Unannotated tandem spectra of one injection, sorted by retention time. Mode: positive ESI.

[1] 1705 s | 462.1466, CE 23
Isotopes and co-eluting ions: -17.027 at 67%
          mz    intensity
      75.886        0.813
     103.978        0.766
     137.953        0.890
     141.931        0.853
     156.919        0.802
     228.964        1.000
     339.933        0.707
     402.107        0.840

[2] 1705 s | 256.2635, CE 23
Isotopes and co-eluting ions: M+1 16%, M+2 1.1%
          mz    intensity
     256.263        1.000

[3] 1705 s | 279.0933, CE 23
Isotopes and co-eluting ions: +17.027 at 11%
          mz    intensity
      51.399        0.075
      66.686        0.069
      95.222        0.079
     103.432        0.069
     109.514        0.079
     121.410        0.067
     124.661        0.061
     125.274        0.066
     133.274        0.064
     133.698        0.075
     197.029        0.071
     202.089        0.155
     279.093        1.000

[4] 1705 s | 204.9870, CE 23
          mz    intensity
      46.928        0.080
      88.978        0.124
      95.018        0.099
     159.124        0.077
     169.181        0.080
     194.786        0.078
     204.987        1.000

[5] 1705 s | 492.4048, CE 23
          mz    intensity
      72.015        0.828
      79.943        0.789
      88.978        0.967
     187.788        1.000

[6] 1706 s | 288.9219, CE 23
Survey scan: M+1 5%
          mz    intensity
      90.977        0.694
     102.992        0.478
     108.032        0.553
     117.896        0.418
     133.094        0.444
     202.089        1.000
     228.973        0.545

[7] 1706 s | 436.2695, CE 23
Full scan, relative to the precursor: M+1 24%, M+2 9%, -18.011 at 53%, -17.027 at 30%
          mz    intensity
     113.951        0.654
     172.055        0.674
     173.129        0.741
     185.134        0.673
     215.141        0.628
     240.919        0.658
     319.801        0.730
     392.768        1.000

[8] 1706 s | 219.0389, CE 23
          mz    intensity
     100.862        0.200
     149.094        0.195
     219.038        1.000

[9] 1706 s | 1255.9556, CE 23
          mz    intensity
     132.926        0.624
     154.112        0.506
     202.089        1.000
     335.115        0.488
     677.909        0.554
     783.337        0.511

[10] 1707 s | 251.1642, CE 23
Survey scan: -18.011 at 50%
          mz    intensity
      63.013        0.337
      77.941        0.365
      86.098        0.375
     105.139        0.445
     191.870        0.397
     202.089        0.759
     251.165        1.000

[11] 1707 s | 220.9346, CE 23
          mz    intensity
      55.284        0.210
      55.705        0.221
      60.263        0.203
      63.959        0.226
      64.674        0.221
      65.623        0.207
      67.644        0.219
      72.269        0.211
      90.977        1.000
     115.631        0.213
     141.748        0.208
     155.554        0.206
     199.461        0.225

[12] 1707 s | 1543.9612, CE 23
          mz    intensity
     197.134        0.162
     203.085        0.907
     203.693        0.139
     228.966        1.000
     255.445        0.145
     285.376        0.145
     288.066        0.151
     299.911        0.159
     356.839        0.164
     448.465        0.147
     636.422        0.151
     645.915        0.136
     697.914        0.163
     704.772        0.145
     712.175        0.151

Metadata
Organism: Homo sapiens
Acquired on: Thermo Orbitrap Exploris 240
Time: 72 hours post infection
Strain: HFF-hTERT fibroblasts
Material: cultured fibroblast cells
Treatment: mock infection
Sample: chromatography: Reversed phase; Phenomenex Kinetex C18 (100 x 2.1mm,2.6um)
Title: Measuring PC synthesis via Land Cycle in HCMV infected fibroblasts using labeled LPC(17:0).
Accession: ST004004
